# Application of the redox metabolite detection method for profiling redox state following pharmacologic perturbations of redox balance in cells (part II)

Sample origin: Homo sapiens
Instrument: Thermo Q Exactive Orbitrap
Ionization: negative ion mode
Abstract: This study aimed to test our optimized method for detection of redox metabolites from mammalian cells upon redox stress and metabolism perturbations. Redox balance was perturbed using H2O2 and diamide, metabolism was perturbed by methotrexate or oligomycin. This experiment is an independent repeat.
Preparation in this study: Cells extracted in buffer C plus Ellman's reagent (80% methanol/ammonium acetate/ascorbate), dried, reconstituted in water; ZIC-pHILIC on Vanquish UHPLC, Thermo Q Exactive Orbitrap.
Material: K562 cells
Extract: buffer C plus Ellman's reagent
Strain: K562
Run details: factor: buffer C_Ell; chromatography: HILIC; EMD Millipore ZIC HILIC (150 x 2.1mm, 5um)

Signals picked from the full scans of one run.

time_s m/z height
402 316.740 1.5e5
402 153.031 1.4e5
402 389.820 1.3e5
402 158.003 8.6e4
402 178.992 8.1e4
402 144.111 8.1e4
402 296.476 8.0e4
402 318.738 7.8e4
402 268.044 7.8e4
402 238.128 7.7e4
402 143.072 7.6e4
402 394.088 6.5e4
402 435.090 6.2e4
402 336.328 5.9e4
403 319.079 1.3e5
404 318.933 8.0e5
404 155.046 2.1e5
404 300.922 1.2e5
404 293.115 1.1e5
404 74.991 1.0e5
404 265.045 8.8e4
404 255.982 7.9e4
404 351.012 7.6e4
404 110.025 7.5e4
404 215.838 6.2e4
406 259.130 4.1e5
407 81.046 3.0e5
407 149.046 1.4e5
407 227.104 9.6e4
407 215.068 9.4e4
407 250.034 6.7e4
409 121.030 8.7e5
409 75.009 7.4e5
409 112.988 4.7e5
409 593.961 1.9e5
409 372.061 1.5e5
409 154.088 7.4e4
409 172.992 7.1e4
410 353.037 2.9e5
411 161.009 1.1e6
411 99.009 9.0e5
411 91.022 8.9e5
411 180.034 7.3e5
411 296.074 2.2e5
411 354.051 1.3e5
411 362.121 9.6e4
411 334.991 9.6e4
411 192.053 6.6e4
412 425.106 1.1e5
413 143.108 6.5e5
413 233.078 2.6e5
413 280.069 2.0e5
413 170.997 1.9e5
413 143.046 1.7e5
413 116.067 1.3e5
413 157.026 6.1e4
415 192.034 5.9e5
415 122.086 5.3e5
415 384.062 4.3e5
415 235.122 2.5e5
415 395.001 6.3e4
415 250.072 6.3e4
415 155.108 6.1e4
415 171.041 5.8e4
417 112.988 4.4e5
417 73.030 3.4e5
417 159.067 2.1e5
417 366.051 1.9e5
417 116.076 1.4e5
417 134.048 1.0e5
417 117.069 8.1e4
417 127.004 7.4e4
417 242.080 7.2e4
417 159.030 7.1e4
417 145.051 6.9e4
417 149.097 5.7e4
420 304.068 2.1e5
420 188.940 1.2e5
420 325.042 1.0e5
420 116.929 9.6e4
420 152.023 9.2e4
420 105.046 7.3e4
420 303.035 6.9e4
420 294.180 6.8e4
420 116.066 5.8e4
422 114.056 5.0e5
422 458.903 1.6e5
422 213.002 1.4e5
422 295.886 1.0e5
422 236.060 9.5e4
422 369.008 7.6e4
422 191.028 6.0e4
423 405.030 1.4e5
424 130.023 5.7e5
424 173.057 1.9e5
424 122.968 1.3e5
424 387.019 1.2e5
424 129.014 6.9e4
424 343.029 6.4e4
424 96.978 5.7e4
426 115.004 3.4e5
426 187.098 2.8e5
426 245.039 1.5e5
426 206.047 6.1e4
428 289.029 1.0e6
428 115.059 8.7e5
428 194.991 1.8e5
428 177.092 1.0e5
428 373.023 8.6e4
428 336.020 6.3e4
430 242.028 1.0e6
430 91.022 9.5e5
430 391.572 1.9e5
430 355.002 1.8e5
430 233.031 1.4e5
430 391.033 9.4e4
430 137.987 8.5e4
430 525.046 6.0e4
430 172.047 5.7e4
433 85.030 8.4e5
433 114.052 3.3e5
433 114.060 2.7e5
433 364.053 1.8e5
433 114.062 1.3e5
433 154.049 1.1e5
433 177.041 8.4e4
433 260.013 7.9e4
433 114.089 7.3e4
433 210.983 6.7e4
433 238.031 6.5e4
433 114.049 6.1e4
433 219.969 6.0e4
433 235.134 5.7e4
435 111.009 9.4e5
435 120.070 3.8e5
435 784.156 3.5e5
435 208.986 2.6e5
435 429.152 1.9e5
435 169.098 1.7e5
435 115.053 1.4e5
435 288.073 1.3e5
435 103.999 1.2e5
435 411.142 1.1e5
435 384.098 7.4e4
435 226.072 7.1e4
435 129.014 6.7e4
435 228.000 6.7e4
436 294.994 1.1e5
437 80.965 2.5e5
437 187.109 1.1e5
437 171.067 1.0e5
437 317.112 6.3e4
439 91.022 1.0e6
439 112.988 4.3e5
439 427.087 8.3e4
439 338.027 7.1e4
439 485.204 6.0e4
439 339.095 5.9e4
441 286.054 4.4e5
441 275.041 3.2e5
441 239.140 1.4e5
441 265.057 1.4e5
441 235.171 1.1e5
441 303.036 7.2e4
441 629.038 6.8e4
441 376.047 5.6e4
442 573.117 6.1e5
442 229.959 4.0e5
443 351.075 7.9e5
443 185.969 2.7e5
443 370.946 2.3e5
443 350.078 1.8e5
443 180.059 1.8e5
443 292.083 1.4e5
443 215.020 1.4e5
443 181.064 1.2e5
443 574.003 1.2e5
443 421.117 1.0e5
443 320.076 9.9e4
443 350.089 9.2e4
443 174.041 9.0e4
443 176.028 8.8e4
443 595.118 8.3e4
443 218.023 8.2e4
443 317.975 7.7e4
443 310.120 6.6e4
443 302.065 6.0e4
445 586.180 4.1e5
445 332.136 1.2e5
445 311.116 1.2e5
445 361.141 7.6e4
445 389.143 5.9e4
446 190.094 1.0e6
446 372.095 9.1e5
446 99.009 9.1e5
446 168.078 5.6e5
446 171.030 4.7e5
446 391.155 4.1e5
446 186.087 3.5e5
446 163.040 3.1e5
446 332.076 1.9e5
446 399.098 1.8e5
446 300.026 1.5e5
446 360.106 1.5e5
446 371.110 1.3e5
446 392.061 1.3e5
446 344.986 1.1e5
446 293.052 1.1e5
446 119.050 1.0e5
446 594.212 1.0e5
446 342.095 9.4e4
446 789.240 9.2e4
446 265.044 8.3e4
446 236.024 8.2e4
446 380.048 6.9e4
446 124.988 6.8e4
446 186.078 6.7e4
446 580.163 6.6e4
446 620.006 6.4e4
446 420.120 5.6e4
447 608.162 1.1e5
447 371.135 6.0e4
448 143.108 6.5e5
448 405.105 6.1e5
448 204.088 4.6e5
448 145.014 4.0e5
448 376.066 3.3e5
448 264.078 1.5e5
448 189.077 1.3e5
448 355.053 1.2e5
448 300.040 1.2e5
448 201.041 7.0e4
448 597.133 6.2e4
448 179.035 6.2e4
448 270.986 5.8e4
449 265.074 5.3e5
450 219.032 6.9e5
450 394.077 1.8e5
450 374.997 1.5e5
450 158.003 1.5e5
450 305.033 1.5e5
450 218.036 1.3e5
450 93.035 1.1e5
450 253.002 1.1e5
450 421.080 8.2e4
450 182.074 6.2e4
450 212.076 6.1e4
451 242.041 2.2e5
452 149.046 1.1e6
452 297.047 6.2e5
452 212.024 2.5e5
452 341.073 2.4e5
453 279.036 1.8e5
454 308.013 7.6e4
455 393.093 7.3e4
456 112.988 3.9e5
456 323.063 1.5e5
456 122.968 8.6e4
459 152.981 1.2e5
459 222.044 1.0e5
459 341.173 8.1e4
459 188.940 6.5e4
461 99.009 6.7e5
461 414.072 8.8e4
462 283.069 1.0e5
463 91.022 9.3e5
463 222.099 2.1e5
465 233.031 1.4e5
465 194.991 1.4e5
465 293.069 1.1e5
465 118.015 7.5e4
467 383.048 6.7e5
467 112.988 5.3e5
467 254.698 4.0e5
467 365.037 3.3e5
467 259.005 2.8e5
467 162.041 2.2e5
467 76.970 2.0e5
467 401.058 1.8e5
467 348.030 1.7e5
467 257.031 1.5e5
467 259.046 6.9e4
467 485.204 6.6e4
467 270.008 5.7e4
467 378.086 5.7e4
467 227.079 5.6e4
469 226.997 9.3e5
469 99.009 7.4e5
469 808.124 7.4e5
469 130.015 4.5e5
469 148.034 2.0e5
469 242.052 1.4e5
469 347.110 1.3e5
469 115.040 1.1e5
469 360.131 1.0e5
469 283.030 1.0e5
469 159.067 9.4e4
469 137.987 8.5e4
469 378.074 8.3e4
469 263.041 7.6e4
469 365.121 6.9e4
469 265.148 5.9e4
471 403.557 9.9e5
472 173.093 1.0e6
472 85.030 8.7e5
472 366.110 7.9e5
472 166.023 5.4e5
472 228.994 3.2e5
472 379.070 2.8e5
472 132.030 2.4e5
472 87.045 2.0e5
472 112.052 1.6e5
472 253.093 1.5e5
472 371.084 1.4e5
472 353.157 1.4e5
472 382.064 1.1e5
472 255.032 1.1e5
472 72.993 1.1e5
472 830.104 9.8e4
472 324.058 9.1e4
472 460.901 8.9e4
472 125.024 8.6e4
472 191.039 8.1e4
472 158.987 8.1e4
472 354.068 8.0e4
472 303.036 7.5e4
472 96.977 7.2e4
472 195.075 7.0e4
472 190.072 6.6e4
472 114.020 6.0e4
472 384.098 5.8e4
474 111.009 9.8e5
474 161.046 5.6e5
474 215.033 5.5e5
474 353.073 4.4e5
474 153.017 4.1e5
474 143.035 4.0e5
474 119.035 2.7e5
474 88.004 2.7e5
474 131.035 2.6e5
474 135.024 1.4e5
474 95.014 1.4e5
474 370.100 1.4e5
474 383.115 1.1e5
474 417.189 9.8e4
474 213.002 8.9e4
474 359.120 8.8e4
474 414.548 8.7e4
474 308.099 7.2e4
474 277.033 7.1e4
474 185.082 6.0e4
474 399.101 5.8e4
474 246.984 5.8e4
474 196.075 5.7e4
476 315.094 1.1e6
476 117.019 7.9e5
476 365.994 6.7e5
476 111.020 5.8e5
476 102.020 2.2e5
476 122.033 1.9e5
476 200.068 1.5e5
476 135.045 8.5e4
476 207.034 6.9e4
476 135.022 5.9e4
477 290.089 5.7e5
478 103.004 4.9e5
478 102.056 3.8e5
478 135.035 2.0e5
478 344.103 1.6e5
478 356.066 6.8e4
478 482.116 6.0e4
479 243.062 8.8e4
479 338.056 5.8e4
480 111.020 7.4e5
480 164.039 5.5e5
480 322.083 4.0e5
480 137.034 3.8e5
480 309.047 3.7e5
480 345.068 3.6e5
480 458.903 1.5e5
480 293.050 1.3e5
480 357.048 7.5e4
480 146.082 6.9e4
480 283.022 6.3e4
480 171.078 6.1e4
480 258.042 5.6e4
482 166.055 8.0e5
482 173.082 1.4e5
482 127.004 7.6e4
482 326.073 6.3e4
482 112.012 6.2e4
482 188.940 5.8e4
484 325.041 1.0e5
484 349.015 6.5e4
485 100.986 3.2e5
485 245.115 2.1e5
485 95.980 9.4e4
485 341.038 8.0e4
486 366.998 8.2e4
486 363.020 6.2e4
